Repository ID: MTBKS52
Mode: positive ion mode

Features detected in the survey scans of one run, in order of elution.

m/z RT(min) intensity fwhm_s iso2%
602.521 14.87 1.7e1 5 -
685.091 14.87 1.3e1 7 -
624.615 14.87 1.3e1 4 -
589.521 14.87 1.2e1 6 -
282.272 14.87 3.6e1 4 -
101.015 14.87 1.8e1 7 -
138.984 14.87 1.5e1 4 -
558.459 14.87 1.4e1 3 -
586.492 14.87 1.4e1 5 -
688.605 14.87 1.3e1 4 -
103.963 14.87 9.7e0 4 -
506.218 14.88 2.5e1 7 -
715.141 14.88 1.0e1 7 -
583.542 14.88 9.1e0 4 -
508.459 14.89 3.1e1 8 -
622.581 14.89 2.4e1 8 -
468.445 14.89 2.3e1 6 -
576.499 14.89 2.2e1 3 -
560.472 14.89 1.9e1 6 -
582.556 14.89 1.7e1 7 -
592.548 14.90 3.5e1 3 -
142.993 14.90 2.9e1 10 -
302.966 14.90 2.3e1 9 -
532.468 14.90 1.8e1 5 -
478.408 14.90 1.5e1 5 -
604.536 14.91 3.1e1 5 -
314.266 14.91 2.2e1 4 -
453.757 14.91 1.8e1 4 -
541.527 14.91 1.1e1 3 -
156.984 14.91 1.0e1 4 -
568.522 14.92 2.9e1 3 -
100.962 14.92 1.9e1 5 -
313.903 14.92 1.1e1 5 -
291.608 14.92 1.1e1 2 -
510.476 14.93 2.7e1 7 -
492.429 14.93 2.3e1 6 -
596.557 14.93 2.3e1 7 -
526.493 14.93 1.8e1 4 -
661.579 14.93 1.8e1 5 -
563.484 14.93 1.5e1 5 -
